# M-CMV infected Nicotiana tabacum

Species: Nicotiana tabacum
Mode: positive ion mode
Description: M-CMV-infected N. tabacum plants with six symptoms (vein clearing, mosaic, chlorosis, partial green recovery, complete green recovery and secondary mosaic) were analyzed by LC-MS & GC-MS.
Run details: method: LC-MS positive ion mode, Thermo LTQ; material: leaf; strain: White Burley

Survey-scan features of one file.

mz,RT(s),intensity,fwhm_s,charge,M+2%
273.3,223,2.0e4,3,-,-
579.2,223,1.9e4,5,-,-
162.1,223,1.7e4,7,-,-
685.6,223,1.6e4,2,-,-
236.2,223,4.7e4,3,-,-
241.2,223,2.2e4,4,-,-
659.3,223,1.9e4,2,1,-
710.5,223,1.8e4,2,-,-
711.5,223,1.6e4,3,-,-
854.5,223,1.3e4,6,-,-
681.5,223,1.2e4,4,-,-
871.0,223,1.6e4,3,-,-
326.3,223,1.3e4,3,-,-
390.2,224,6.3e4,2,-,-
805.4,224,4.0e4,2,1,-
473.3,224,3.0e4,3,-,-
580.2,224,2.4e4,3,-,-
175.1,224,1.6e4,2,-,-
871.4,224,1.4e4,5,-,-
609.3,224,1.6e4,3,-,-
771.5,224,1.5e4,4,-,-
604.2,224,1.4e4,2,-,-
350.5,224,1.3e4,3,-,-
817.5,224,1.2e4,2,-,-
762.5,225,3.9e4,3,-,-
546.4,225,2.6e4,2,1,21
760.6,225,2.1e4,2,-,-
756.7,225,2.0e4,3,-,-
741.4,225,1.7e4,2,-,-
793.7,225,1.4e4,3,-,-
517.2,225,5.1e4,2,-,-
892.0,225,4.2e4,3,1,-
521.4,225,3.5e4,2,-,-
191.2,225,2.5e4,3,-,-
760.1,225,2.4e4,3,-,-
539.5,225,2.2e4,3,-,-
262.1,225,2.1e4,3,-,-
386.5,225,1.9e4,2,-,-
461.4,225,1.8e4,4,-,-
892.7,225,1.5e4,4,-,-
387.4,226,4.2e4,2,-,-
655.0,226,3.5e4,3,1,-
432.2,226,2.6e4,2,-,-
466.2,226,2.1e4,2,-,-
263.2,226,1.9e4,3,-,-
271.3,226,1.9e4,4,-,-
471.4,226,1.8e4,5,-,-
208.2,226,1.5e4,10,-,-
347.3,226,1.4e4,3,-,-
551.2,226,1.2e4,3,1,-
460.5,226,1.2e4,4,-,-
270.2,226,4.4e4,2,-,-
821.3,226,4.4e4,6,-,-
176.1,226,3.9e4,2,-,-
401.4,226,2.1e4,2,1,-
556.2,226,1.8e4,2,-,-
471.7,226,1.7e4,4,-,-
245.3,226,1.3e4,3,-,-
275.3,226,1.2e4,4,-,-
686.2,226,1.2e4,4,-,-
861.5,226,3.7e4,2,1,-
286.3,226,2.2e4,4,-,-
284.3,226,2.0e4,3,-,-
436.3,226,1.3e4,3,-,-
838.5,227,3.8e4,3,-,-
332.3,227,1.4e4,2,-,-
345.4,227,1.4e4,2,-,-
678.3,227,1.3e4,4,-,-
236.1,227,5.0e4,2,-,-
186.1,227,3.3e4,52,-,-
492.4,227,2.5e4,2,-,-
331.3,227,1.9e4,3,-,-
105.2,228,3.0e4,3,-,-
495.5,228,2.6e4,3,1,-
296.2,228,1.9e4,3,-,-
505.1,228,1.8e4,7,-,-
264.2,228,1.8e4,4,-,-
225.2,228,3.7e4,3,-,-
437.4,228,2.7e4,3,-,-
856.3,229,1.8e4,2,-,-
262.2,229,2.5e4,2,-,-
619.3,229,1.7e4,5,-,-
267.2,229,1.5e4,3,-,-
491.4,229,1.5e4,7,-,-
631.3,229,1.4e4,3,-,-
506.1,229,1.3e4,2,-,-
926.2,230,5.9e4,2,1,-
504.2,230,4.2e4,4,-,-
167.1,230,4.0e4,3,-,-
299.1,230,3.8e4,3,-,-
168.1,230,2.2e4,10,-,-
774.6,230,2.2e4,4,1,-
283.3,230,2.0e4,4,-,-
300.1,230,1.7e4,3,-,-
690.8,230,1.5e4,2,-,-
246.2,230,1.4e4,4,-,-
172.1,230,3.1e4,3,-,-
563.4,230,1.8e4,4,-,-
292.4,230,1.4e4,2,-,-
298.2,230,1.4e4,4,-,-
642.4,230,1.2e4,7,-,-
778.4,230,1.2e4,3,-,-
420.3,230,1.2e4,13,-,-
149.1,230,3.8e4,3,-,-
774.9,230,1.3e4,5,-,-
517.4,231,4.1e4,3,-,-
687.1,231,4.1e4,2,1,25
504.0,231,3.9e4,3,-,-
434.4,231,3.1e4,2,-,-
314.2,231,2.9e4,2,-,-
233.2,231,2.7e4,3,-,-
411.4,231,2.4e4,4,-,-
413.5,231,2.2e4,4,-,-
809.6,231,2.0e4,5,-,-
704.2,231,1.9e4,2,1,-
686.4,231,1.6e4,3,-,-
709.4,231,1.3e4,2,1,-
702.2,231,1.2e4,4,-,-
516.5,231,1.2e4,12,-,-
378.2,231,3.7e4,2,-,-
377.3,231,3.4e4,2,-,-
406.2,231,2.9e4,2,1,-
251.2,231,2.4e4,3,-,-
383.5,231,2.3e4,3,-,-
361.3,231,2.2e4,2,-,-
325.3,231,2.2e4,2,-,-
379.2,231,2.0e4,2,-,-
345.4,231,1.7e4,2,-,-
346.3,231,1.7e4,2,-,-
360.3,231,1.6e4,2,-,-
359.3,231,1.3e4,3,-,-
362.3,231,1.2e4,2,-,-
258.2,232,2.5e4,3,-,-
259.2,232,2.2e4,2,-,-
269.2,232,2.2e4,3,-,-
309.3,232,2.0e4,3,-,-
956.4,232,1.9e4,3,-,-
341.3,232,1.8e4,3,-,-
745.0,232,1.6e4,6,-,-
855.1,232,1.6e4,7,-,-
981.5,232,1.5e4,5,1,-
983.3,232,1.3e4,3,-,-
260.1,232,1.3e4,2,-,-
232.0,232,2.8e4,2,-,-
955.5,232,1.8e4,4,-,-
793.3,232,1.7e4,2,-,-
481.3,232,1.6e4,3,-,-
387.4,233,4.4e4,5,-,-
520.3,233,3.9e4,3,-,-
239.3,233,3.9e4,2,-,-
804.2,233,2.5e4,2,-,-
445.4,233,2.5e4,2,-,-
446.0,233,2.3e4,3,1,-
764.1,233,2.0e4,3,-,-
295.3,233,1.6e4,3,-,-
788.4,233,1.5e4,3,1,-
999.5,233,1.4e4,3,-,-
853.4,233,1.4e4,10,-,-
671.5,233,4.7e4,2,1,-
497.4,233,3.4e4,3,1,-
787.3,233,1.6e4,4,-,-
843.5,233,6.8e4,2,1,-
838.1,233,6.3e4,3,-,-
820.7,233,6.1e4,2,-,-
839.2,233,5.7e4,2,-,-
402.2,233,1.3e4,3,-,-
336.3,234,2.5e4,3,1,-
513.4,234,1.8e4,3,-,-
970.5,234,1.5e4,3,1,-
472.8,234,5.2e4,2,-,-
501.3,234,3.5e4,3,1,-
850.2,234,3.4e4,2,-,-
937.1,234,3.0e4,2,-,-
510.2,234,2.7e4,3,-,-
845.5,234,2.7e4,3,1,-
966.4,234,2.6e4,2,-,-
957.0,234,2.3e4,2,-,-
513.2,234,1.6e4,4,-,-
913.8,234,1.5e4,2,-,-
511.4,234,1.5e4,6,1,-
913.0,234,1.4e4,2,-,-
751.3,234,1.2e4,3,-,-
439.4,235,2.5e4,3,1,-
250.3,235,2.1e4,2,-,-
625.5,235,2.0e4,2,-,-
217.1,235,6.0e4,4,-,-
477.4,235,2.9e4,2,-,-
620.0,235,2.8e4,3,-,-
880.2,235,1.9e4,4,-,-
766.6,235,1.6e4,3,-,-
587.4,235,1.4e4,8,-,-
193.2,236,2.6e4,2,-,-
467.5,236,2.6e4,2,-,-
415.3,236,2.0e4,3,-,-
470.4,236,1.2e4,4,-,-
519.2,236,5.5e4,2,-,-
233.2,236,3.8e4,2,-,-
541.5,236,3.4e4,2,-,-
124.1,236,2.9e4,60,-,-
414.4,236,2.7e4,3,-,-
638.3,236,2.2e4,2,-,-
90.1,236,1.9e4,34,-,-
86.3,236,1.6e4,14,-,-
389.4,236,1.4e4,3,-,-
778.6,236,1.3e4,8,-,-
856.3,236,1.3e4,5,-,-
827.4,236,1.3e4,5,-,-
394.2,236,1.3e4,2,-,-
686.7,236,1.2e4,2,-,-
105.9,236,5.6e4,24,-,-
518.3,236,2.9e4,3,-,-
341.3,236,2.6e4,2,-,-
603.1,236,2.2e4,4,-,-
969.3,236,2.0e4,2,1,-
580.2,236,2.0e4,3,1,-
362.3,236,2.0e4,2,-,-
282.2,236,1.8e4,3,-,-
468.3,236,1.7e4,3,-,-
419.3,236,1.7e4,6,-,-
363.3,236,1.6e4,3,-,-
579.1,236,1.5e4,3,-,-
405.2,236,1.4e4,4,-,-
585.4,236,1.4e4,2,-,-
451.2,237,4.0e4,3,-,-
361.5,237,2.0e4,2,-,-
381.5,237,1.9e4,4,-,-
433.4,237,1.6e4,4,-,-
469.2,237,1.4e4,2,-,-
450.4,237,1.4e4,5,-,-
367.3,237,1.4e4,3,-,-
499.4,237,1.3e4,3,-,-
626.5,237,1.2e4,5,-,-
755.6,237,1.2e4,8,-,-
417.7,237,2.9e4,4,-,-
452.2,237,2.1e4,3,-,-
351.2,237,1.8e4,2,-,-
317.3,237,1.5e4,3,-,-
418.1,238,4.8e4,3,-,-
356.3,238,3.5e4,2,-,-
355.3,238,3.2e4,2,-,-
333.3,238,2.4e4,2,-,-
423.4,238,1.7e4,4,-,-
399.3,238,1.6e4,6,1,-
334.3,238,1.4e4,2,-,-
610.4,238,1.2e4,3,-,-
559.5,238,1.2e4,9,-,-
310.3,238,1.2e4,4,-,-
340.4,238,1.2e4,3,-,-
660.1,238,1.2e4,3,-,-
453.2,238,1.2e4,3,-,-
845.5,238,2.8e4,2,-,-
238.2,238,2.7e4,2,-,-
306.1,238,2.5e4,2,-,-
430.4,238,2.3e4,2,-,-
489.4,239,2.3e4,3,1,-
805.4,239,1.7e4,5,-,-
839.3,239,5.1e4,5,1,-
326.2,239,2.4e4,4,-,-
564.2,239,2.3e4,2,-,-
569.5,239,1.9e4,2,-,-
601.7,239,1.5e4,4,-,-
303.5,240,4.8e4,7,-,-
320.1,240,4.2e4,2,-,-
603.2,240,3.8e4,2,-,-
604.3,240,3.7e4,3,1,29
777.5,240,2.5e4,2,-,-
624.0,240,2.4e4,2,-,-
602.2,240,2.1e4,3,-,-
322.2,240,1.2e4,6,-,-
479.4,240,5.1e4,2,1,-
474.1,240,4.7e4,2,-,-
262.2,240,4.3e4,2,1,-
323.3,240,2.9e4,2,-,-
318.3,240,2.6e4,7,-,-
267.3,240,1.8e4,2,-,-
527.5,240,1.4e4,11,-,-
448.3,240,1.4e4,6,-,-
494.3,241,1.8e4,3,-,-
289.3,241,1.3e4,5,-,-
264.2,241,4.8e4,2,-,-
619.7,241,1.8e4,2,-,-
822.3,241,6.0e4,3,-,-
408.3,241,2.5e4,2,1,-
838.5,241,2.0e4,4,-,-
290.1,241,1.8e4,3,-,-
366.4,241,1.7e4,2,-,-
286.4,241,1.6e4,3,-,-
101.1,241,1.5e4,10,-,-
346.2,242,6.9e4,2,1,12
287.2,242,4.7e4,3,-,-
308.3,242,4.4e4,2,-,-
225.3,242,4.0e4,3,-,-
224.2,242,3.6e4,2,-,-
247.2,242,2.1e4,3,-,-
665.8,242,1.3e4,2,-,-
339.3,242,1.2e4,5,-,-
169.1,242,2.9e4,38,-,-
434.4,242,2.5e4,4,-,-
313.3,242,2.0e4,2,-,-
579.1,242,1.4e4,5,-,-
447.5,242,1.2e4,12,-,-
230.1,243,1.6e4,3,-,-
417.4,243,1.5e4,3,-,-
334.2,243,1.4e4,2,-,-
251.3,243,4.2e4,2,-,-
699.7,243,2.4e4,3,-,-
474.5,243,2.3e4,3,-,-
253.3,243,2.1e4,2,-,-
503.5,243,1.4e4,4,-,-
672.7,243,1.4e4,3,-,-
872.1,243,1.2e4,3,-,-
700.3,244,5.3e4,2,1,23
476.2,244,3.4e4,4,1,-
876.2,244,2.6e4,4,1,-
441.4,244,2.6e4,3,-,-
294.3,244,1.7e4,7,-,-
560.4,244,1.5e4,4,-,-
872.6,244,1.2e4,6,-,-
293.4,244,1.2e4,9,-,-
394.4,244,1.2e4,8,-,-
805.5,244,5.3e4,2,1,24
395.4,244,2.5e4,3,-,-
867.4,244,2.3e4,3,1,-
604.9,244,2.1e4,2,-,-
879.6,244,1.5e4,3,1,-
622.4,244,1.3e4,6,-,-
844.7,244,3.6e4,2,-,-
192.1,244,2.9e4,3,-,-
539.4,244,2.8e4,4,-,-
333.3,244,1.8e4,3,-,-
836.5,244,1.5e4,6,-,-
507.5,244,1.4e4,3,-,-
404.5,245,2.7e4,4,-,-
790.6,245,2.4e4,3,-,-
504.3,245,1.7e4,2,-,-
853.4,245,1.5e4,5,-,-
101.0,245,1.5e4,35,-,-
130.1,245,1.5e4,6,-,-
505.4,245,1.2e4,5,-,-
981.4,246,2.0e4,5,1,-
411.4,246,1.8e4,4,-,-
827.4,246,1.5e4,6,-,-
406.2,246,1.5e4,4,-,-
265.1,246,1.5e4,2,-,-
518.2,246,1.4e4,5,-,-
682.4,246,1.4e4,4,-,-
496.4,246,1.2e4,7,-,-
469.4,246,1.7e4,5,-,-
679.5,246,1.7e4,3,-,-
687.4,246,1.2e4,5,-,-
874.2,247,3.6e4,3,1,-
865.5,247,2.5e4,2,1,-
829.6,247,2.3e4,2,-,-
907.6,247,1.5e4,2,1,-
860.6,247,1.5e4,8,-,-
686.5,247,1.3e4,4,-,-
249.2,247,4.8e4,2,-,-
536.3,247,3.8e4,7,-,-
715.8,247,2.3e4,2,1,-
268.2,247,2.2e4,2,-,-
832.7,247,1.9e4,3,-,-
836.2,247,1.6e4,4,-,-
738.5,247,1.4e4,4,-,-
968.5,247,1.3e4,8,-,-
854.3,247,1.3e4,5,-,-
243.3,247,1.2e4,6,-,-
420.3,247,1.2e4,4,-,-
655.6,248,5.4e4,2,1,18
837.1,248,3.6e4,6,-,-
439.5,248,3.6e4,2,-,-
397.4,248,3.5e4,5,-,-
649.7,248,2.6e4,2,-,-
716.2,248,2.3e4,2,-,-
292.3,248,1.8e4,2,-,-
398.4,248,1.7e4,2,-,-
298.3,248,1.2e4,3,-,-
191.2,248,2.7e4,2,-,-
493.4,248,1.9e4,3,-,-
264.2,249,1.3e4,2,-,-
476.2,249,1.3e4,3,-,-
670.1,249,1.7e4,3,-,-
103.1,249,1.2e4,40,-,-
687.4,250,3.6e4,2,1,-
548.2,250,5.1e4,2,-,-
525.5,250,4.3e4,2,1,-
599.0,250,4.0e4,3,-,-
897.9,250,3.3e4,2,1,-
549.3,250,3.2e4,2,1,-
554.3,250,2.8e4,2,1,-
560.4,250,1.9e4,2,-,-
565.5,250,1.5e4,2,-,-
559.6,250,1.5e4,2,-,-
485.4,250,1.4e4,6,-,-
679.0,251,5.2e4,3,1,-
599.3,251,4.3e4,3,-,-
553.4,251,4.1e4,2,-,-
494.4,251,3.6e4,2,-,-
969.4,251,3.3e4,2,1,22
520.1,251,3.2e4,3,1,-
752.0,251,2.2e4,4,-,-
